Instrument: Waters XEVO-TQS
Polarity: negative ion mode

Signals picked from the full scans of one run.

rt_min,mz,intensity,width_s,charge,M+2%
0.22,315.039,2.4e6,18,-,-
0.22,254.478,1.8e6,16,-,-
0.26,170.548,2.8e6,21,-,-
0.26,151.405,2.5e6,24,-,-
0.31,196.988,2.3e6,16,-,-
0.35,116.512,2.9e6,21,-,-
0.35,118.625,2.1e6,18,-,-
0.35,220.868,2.0e6,21,-,-
0.35,632.348,1.8e6,13,-,-
0.40,172.276,2.3e6,11,-,-
0.44,172.148,3.5e6,13,-,-
0.44,284.246,3.3e6,13,-,-
0.44,192.699,2.5e6,18,-,-
0.44,314.590,2.2e6,13,-,-
0.48,158.896,3.6e6,13,-,-
0.48,158.960,3.0e6,41,-,-
0.48,159.088,2.8e6,24,-,-
0.48,146.923,2.6e6,11,-,-
0.53,171.956,5.3e6,11,-,-
0.53,171.828,4.8e6,11,-,-
0.53,172.020,4.7e6,43,-,-
0.53,171.636,4.5e6,13,-,-
0.53,171.764,4.0e6,13,-,-
0.53,171.508,2.8e6,11,-,-
0.53,451.518,2.5e6,24,-,-
0.57,61.451,3.7e6,18,-,-
0.62,158.768,3.6e6,54,-,-
0.62,172.340,2.4e6,41,-,-
0.62,236.617,2.3e6,21,-,-
0.66,324.897,1.1e7,20,-,-
0.66,325.089,1.1e7,11,-,-
0.66,310.941,1.0e7,11,-,-
0.66,325.153,1.0e7,11,-,-
0.66,310.813,1.0e7,11,-,-
0.66,324.641,9.9e6,22,-,-
0.66,325.281,9.5e6,11,-,-
0.66,311.005,9.4e6,13,-,-
0.66,324.961,9.0e6,16,-,-
0.66,324.833,9.0e6,27,-,-
0.66,311.326,7.2e6,27,-,-
0.66,310.749,7.1e6,16,-,-
0.66,311.262,7.0e6,22,-,-
0.66,168.691,6.2e6,21,-,-
0.70,297.370,1.2e7,8,-,-
0.70,269.138,1.2e7,22,-,-
0.70,268.754,1.1e7,16,-,-
0.70,269.010,9.5e6,14,-,-
0.70,241.098,8.5e6,16,-,-
0.70,241.354,8.5e6,20,-,-
0.70,240.970,8.4e6,27,-,-
0.70,257.231,8.3e6,20,-,-
0.70,256.847,7.9e6,22,-,-
0.70,241.226,7.7e6,13,-,-
0.70,241.034,7.7e6,13,-,-
0.70,297.434,7.5e6,8,-,-
0.70,257.167,6.0e6,11,-,-
0.70,299.226,5.5e6,51,-,-
0.70,270.867,4.8e6,11,-,-
0.79,200.637,3.3e6,54,-,-
0.90,146.795,5.4e6,22,-,-
0.90,155.118,4.6e6,14,-,-
0.94,282.966,1.1e7,54,-,-
0.94,283.286,1.1e7,14,-,-
0.94,61.515,1.0e7,35,-,-
0.94,62.283,9.6e6,17,-,-
0.94,150.957,9.6e6,46,-,-
0.94,150.701,8.8e6,80,-,-
0.94,150.573,8.6e6,12,-,-
0.94,151.085,8.5e6,85,-,-
0.94,255.502,8.4e6,54,-,-
0.94,117.089,7.5e6,14,-,-
0.94,216.386,7.1e6,12,-,-
0.94,116.961,7.1e6,12,-,-
0.94,61.451,7.1e6,59,-,-
0.94,116.704,6.8e6,14,-,-
0.94,255.630,6.7e6,22,-,-
0.94,150.637,6.7e6,78,-,-
0.94,116.897,6.6e6,20,-,-
0.94,200.958,6.6e6,12,-,-
0.94,172.980,6.5e6,27,-,-
0.94,146.987,6.4e6,42,-,-
0.94,173.044,6.1e6,30,-,-
0.94,172.724,5.6e6,22,-,-
0.94,116.833,5.4e6,35,-,-
0.94,150.509,5.4e6,49,-,-
0.94,172.596,5.3e6,11,-,-
0.94,116.640,5.2e6,12,-,-
0.94,117.153,5.2e6,22,-,-
0.94,116.576,5.1e6,47,-,-
0.94,179.511,4.8e6,22,-,-
0.94,146.731,4.7e6,47,-,-
0.94,147.244,4.7e6,34,-,-
0.94,116.512,4.7e6,20,-,-
0.94,233.096,4.7e6,20,-,-
0.94,146.475,4.5e6,29,-,-
0.94,174.773,4.4e6,30,-,-
0.94,180.151,4.1e6,56,-,-
0.94,117.217,4.0e6,17,-,-
0.94,180.215,4.0e6,58,-,-
0.94,220.804,3.9e6,30,-,-
0.94,174.901,3.9e6,22,-,-
0.94,233.160,3.9e6,46,-,-
0.94,179.831,3.7e6,70,-,-
0.94,180.279,3.7e6,38,-,-
0.94,196.860,3.7e6,14,-,-
0.94,95.128,3.7e6,53,-,-
0.94,180.087,3.7e6,62,-,-
0.94,234.888,3.6e6,21,-,-
0.94,201.022,3.6e6,67,-,-
0.94,256.270,3.6e6,40,-,-
0.94,150.445,3.6e6,43,-,-
0.94,235.016,3.5e6,20,-,-
0.94,172.404,3.4e6,55,-,-
0.94,310.813,3.4e6,21,-,-
0.94,114.464,3.4e6,51,-,-
0.94,155.054,3.3e6,54,-,-
0.94,255.758,3.3e6,11,-,-
0.94,154.798,3.3e6,55,-,-
0.94,174.645,3.2e6,21,-,-
0.94,196.988,3.2e6,27,-,-
0.94,154.990,3.2e6,42,-,-
0.94,154.926,3.2e6,33,-,-
0.94,156.783,3.1e6,32,-,-
0.94,233.224,2.8e6,42,-,-
0.94,262.928,2.7e6,13,-,-
0.94,170.676,2.5e6,25,-,-
0.94,156.847,2.4e6,22,-,-
0.94,287.959,2.3e6,25,-,-
0.94,217.731,2.2e6,20,-,-
0.99,170.804,5.3e6,27,-,-
0.99,114.656,5.3e6,56,-,-
0.99,174.837,5.2e6,17,-,-
0.99,233.031,5.2e6,14,-,-
0.99,172.532,4.8e6,33,-,-
0.99,240.650,4.6e6,17,-,-
0.99,298.586,4.5e6,14,-,-
0.99,325.217,4.4e6,16,-,-
0.99,298.650,4.4e6,25,-,-
0.99,170.868,4.1e6,42,-,-
0.99,172.468,3.9e6,61,-,-
0.99,196.924,3.9e6,21,-,-
0.99,154.862,3.9e6,59,-,-
0.99,174.709,3.8e6,50,-,-
0.99,240.714,3.8e6,21,-,-
0.99,174.965,3.7e6,22,-,-
0.99,94.680,3.7e6,18,-,-
0.99,256.462,3.6e6,50,-,-
0.99,174.581,3.6e6,13,-,-
0.99,141.353,3.6e6,62,-,-
0.99,175.093,3.6e6,30,-,-
0.99,170.932,3.5e6,59,-,-
0.99,170.996,3.5e6,88,-,-
0.99,268.818,3.3e6,24,-,-
0.99,171.444,3.2e6,72,-,-
0.99,236.937,3.2e6,24,-,-
0.99,262.608,3.2e6,18,-,-
0.99,220.868,3.2e6,26,-,-
0.99,156.975,3.1e6,30,-,-
0.99,221.124,3.1e6,17,-,-
0.99,170.612,3.0e6,16,-,-
0.99,197.116,2.9e6,35,-,-
0.99,171.060,2.9e6,84,-,-
0.99,217.987,2.8e6,22,-,-
0.99,119.201,2.8e6,49,-,-
0.99,246.668,2.8e6,32,-,-
0.99,197.180,2.7e6,55,-,-
0.99,338.789,2.7e6,18,-,-
0.99,170.740,2.6e6,25,-,-
0.99,286.935,2.5e6,17,-,-
0.99,234.760,2.4e6,33,-,-
0.99,234.952,2.4e6,56,-,-
1.03,146.667,5.2e6,43,-,-
1.03,114.848,4.4e6,35,-,-
1.03,94.936,4.1e6,26,-,-
1.03,498.887,3.3e6,67,-,-
1.03,498.439,2.6e6,20,-,-
1.03,220.676,2.3e6,22,-,-
1.07,171.892,2.9e6,45,-,-
1.12,478.531,6.1e6,79,-,-
1.12,451.390,3.1e6,79,-,-
1.12,253.390,3.0e6,18,-,-
1.12,284.182,2.9e6,29,-,-
1.12,123.619,2.1e6,22,-,-
1.16,114.592,3.6e6,96,-,-
1.16,76.689,3.5e6,16,-,-
1.16,276.692,2.5e6,18,-,-
1.21,478.659,5.2e6,82,-,-
1.21,94.744,3.3e6,37,-,-
1.21,172.084,3.1e6,40,-,-
1.21,214.850,1.6e6,16,-,-
1.25,450.494,6.9e6,82,-,-
1.25,478.467,6.3e6,79,-,-
1.25,168.115,4.2e6,13,-,-
1.25,167.859,3.9e6,16,-,-
1.25,146.603,3.8e6,53,-,-
1.25,450.878,3.4e6,69,-,-
1.25,167.923,3.3e6,16,-,-
1.25,171.124,3.2e6,32,-,-
1.25,217.859,3.0e6,26,-,-
1.25,179.703,2.7e6,41,-,-
1.25,478.979,2.6e6,50,-,-
1.25,498.375,2.3e6,71,-,-
1.25,123.747,2.0e6,11,-,-
1.29,146.859,6.3e6,18,-,-
1.29,167.795,5.9e6,11,-,-
1.29,147.051,5.5e6,24,-,-
1.29,449.661,4.7e6,79,-,-
1.29,179.895,4.2e6,75,-,-
1.29,167.987,4.0e6,11,-,-
1.29,168.179,3.9e6,16,-,-
1.29,451.326,3.7e6,76,-,-
1.29,147.308,3.6e6,24,-,-
1.29,167.731,3.5e6,16,-,-
1.29,118.881,3.4e6,50,-,-
1.29,217.475,2.8e6,43,-,-
1.29,451.582,2.6e6,58,-,-
1.29,158.960,2.3e6,68,-,-
1.29,156.655,2.1e6,29,-,-
1.29,173.300,1.8e6,29,-,-
1.29,288.920,1.8e6,21,-,-
1.34,146.923,6.5e6,49,-,-
1.34,147.115,6.0e6,24,-,-
1.34,147.179,5.0e6,37,-,-
1.34,479.107,2.9e6,84,-,-
1.34,151.405,2.9e6,50,-,-
1.34,168.819,2.7e6,13,-,-
1.34,325.089,2.2e6,18,-,-
1.34,125.604,1.9e6,32,-,-
1.38,136.040,6.7e6,13,-,-
1.38,135.783,5.9e6,13,-,-
1.38,136.168,5.5e6,13,-,-
1.38,135.911,5.3e6,18,-,-
1.38,135.847,5.2e6,21,-,-
1.38,136.232,4.9e6,13,-,-
1.38,135.719,4.6e6,26,-,-
1.38,136.296,4.1e6,8,-,-
1.38,114.720,3.9e6,91,-,-
1.38,135.655,3.7e6,21,-,-
1.38,479.363,3.2e6,61,-,-
1.38,298.842,3.1e6,34,-,-
1.38,451.134,3.0e6,74,-,-
1.38,451.006,3.0e6,76,-,-
1.38,299.098,2.9e6,26,-,-
1.38,156.847,2.5e6,34,-,-
1.38,498.567,2.5e6,55,-,-
1.38,479.619,2.4e6,21,-,-
1.38,171.188,1.5e6,26,-,-
1.42,450.109,8.4e6,76,-,-
1.42,135.975,5.9e6,21,-,-
1.42,136.104,5.0e6,29,-,-
1.42,451.198,4.2e6,24,-,-
1.42,420.855,2.7e6,32,-,-
1.42,241.290,2.5e6,37,-,-
1.42,200.573,2.4e6,16,-,-
1.42,311.070,2.3e6,37,-,-
1.42,222.980,2.2e6,21,-,-
1.42,274.772,1.6e6,18,-,-
1.42,297.050,1.5e6,24,-,-
1.47,478.083,6.5e6,76,-,-
1.47,451.070,4.6e6,26,-,-
1.47,217.923,3.6e6,37,-,-
1.47,171.700,3.6e6,32,-,-
1.47,159.024,2.9e6,26,-,-
1.47,256.334,2.6e6,69,-,-
1.47,256.398,2.4e6,63,-,-
1.47,287.767,2.3e6,16,-,-
1.47,399.091,2.3e6,32,-,-
1.47,236.681,2.1e6,24,-,-
1.47,256.590,1.7e6,18,-,-
1.47,397.106,1.7e6,24,-,-
1.51,477.955,7.9e6,84,-,-
1.51,478.595,6.5e6,74,-,-
1.51,478.851,3.6e6,76,-,-
1.51,477.635,3.3e6,61,-,-
1.51,175.093,3.3e6,18,-,-
1.51,172.148,2.7e6,40,-,-
1.51,265.233,2.6e6,32,-,-
1.51,123.619,2.2e6,26,-,-
1.51,299.290,1.9e6,21,-,-
1.51,498.311,1.9e6,24,-,-
1.51,325.281,1.9e6,26,-,-
1.51,168.883,1.8e6,18,-,-
1.56,450.366,8.1e6,74,-,-
1.56,451.518,3.9e6,45,-,-
1.56,478.915,3.8e6,53,-,-
1.56,479.171,3.5e6,45,-,-
1.56,95.000,3.3e6,63,-,-
1.56,140.457,3.2e6,61,-,-
1.56,171.636,2.9e6,47,-,-
1.56,164.593,2.8e6,21,-,-
1.56,156.975,2.8e6,26,-,-
1.56,287.895,2.7e6,54,-,-
1.56,179.767,2.7e6,91,-,-
1.56,269.074,2.4e6,21,-,-
1.56,171.572,2.3e6,50,-,-
1.56,311.198,1.9e6,21,-,-
1.56,253.197,1.5e6,37,-,-
1.60,478.275,6.9e6,79,-,-
1.60,478.723,3.9e6,74,-,-
1.60,172.340,2.5e6,18,-,-
1.60,253.005,2.4e6,37,-,-
1.60,252.941,2.4e6,45,-,-
1.60,154.734,2.1e6,21,-,-
1.60,425.080,1.8e6,32,-,-
1.64,450.558,6.6e6,71,-,-
1.64,477.891,5.9e6,82,-,-
1.64,171.828,3.8e6,50,-,-
1.64,171.764,2.9e6,66,-,-
1.64,498.439,2.6e6,42,-,-
1.64,499.079,2.5e6,63,-,-
1.64,479.491,2.4e6,34,-,-
1.64,157.039,2.3e6,32,-,-
1.64,156.719,2.3e6,32,-,-
1.64,118.753,2.3e6,34,-,-
1.64,118.945,2.3e6,50,-,-
1.64,219.843,1.6e6,37,-,-
1.69,450.430,7.5e6,74,-,-
1.69,478.403,6.4e6,82,-,-
1.69,180.023,3.3e6,67,-,-
1.69,123.939,2.3e6,63,-,-
1.69,253.326,2.0e6,40,-,-
1.69,168.627,1.9e6,21,-,-
1.69,240.970,1.7e6,29,-,-
1.69,114.400,1.7e6,32,-,-
1.73,449.981,8.0e6,82,-,-
1.73,450.173,7.9e6,79,-,-
1.73,450.750,3.4e6,79,-,-
1.73,632.220,2.0e6,21,-,-
1.73,170.548,2.0e6,13,-,-
1.73,283.990,1.7e6,32,-,-
1.73,632.348,1.6e6,37,-,-
1.78,450.814,3.7e6,74,-,-
1.78,479.299,3.7e6,76,-,-
1.78,132.966,3.4e6,24,-,-
1.78,118.689,2.8e6,11,-,-
1.78,253.133,2.7e6,24,-,-
1.78,135.911,2.7e6,40,-,-
1.82,449.917,8.4e6,71,-,-
1.82,450.942,3.8e6,71,-,-
1.82,477.699,3.8e6,82,-,-
1.82,124.067,3.0e6,45,-,-
1.82,499.015,2.5e6,50,-,-
1.82,133.094,2.3e6,32,-,-
1.82,168.563,2.0e6,37,-,-
1.82,264.913,1.9e6,26,-,-
1.82,325.153,1.6e6,21,-,-
1.82,253.261,1.6e6,24,-,-
1.82,339.109,1.5e6,21,-,-
1.82,218.051,1.3e6,18,-,-
1.86,478.339,7.7e6,79,-,-
1.86,449.789,6.8e6,74,-,-
1.86,477.827,5.3e6,79,-,-
1.86,450.622,5.2e6,79,-,-
1.86,477.763,4.6e6,84,-,-
1.86,479.427,3.8e6,69,-,-
1.86,132.646,3.5e6,21,-,-
1.86,449.597,2.9e6,32,-,-
1.86,133.158,2.6e6,13,-,-
1.86,126.116,2.6e6,34,-,-
1.86,133.030,2.6e6,32,-,-
1.86,133.223,2.5e6,18,-,-
1.86,268.754,2.1e6,34,-,-
1.86,451.646,2.0e6,29,-,-
1.86,284.310,1.9e6,16,-,-
1.86,252.813,1.8e6,29,-,-
1.86,168.819,1.8e6,37,-,-
1.86,232.647,1.8e6,24,-,-
1.86,264.849,1.6e6,24,-,-
1.86,94.616,1.5e6,16,-,-
1.91,450.045,8.5e6,61,-,-
1.91,478.211,7.8e6,79,-,-
1.91,478.019,7.6e6,74,-,-
1.91,115.104,5.1e6,91,-,-
1.91,132.838,3.2e6,24,-,-
1.91,451.454,3.2e6,79,-,-
1.91,114.464,2.0e6,34,-,-
1.91,157.103,1.9e6,13,-,-
1.91,124.131,1.9e6,45,-,-
1.91,218.115,1.6e6,16,-,-
1.95,283.798,3.1e6,26,-,-
1.95,632.476,2.4e6,29,-,-
1.95,158.896,2.1e6,34,-,-
1.95,158.575,1.8e6,13,-,-
1.95,268.882,1.8e6,18,-,-
2.00,478.147,7.5e6,74,-,-
2.00,449.853,7.1e6,76,-,-
2.00,123.491,3.0e6,32,-,-
2.00,125.924,2.7e6,47,-,-
2.00,123.747,2.5e6,50,-,-
2.00,125.796,2.4e6,16,-,-
2.00,576.212,2.3e6,37,-,-
2.00,132.518,1.4e6,16,-,-
2.04,449.725,5.6e6,66,-,-
2.04,114.976,4.8e6,88,-,-
2.04,450.686,4.1e6,84,-,-
2.04,479.043,3.7e6,71,-,-
2.04,114.528,3.4e6,93,-,-
2.04,125.604,2.6e6,32,-,-
2.04,284.182,2.3e6,24,-,-
2.04,119.137,1.7e6,18,-,-
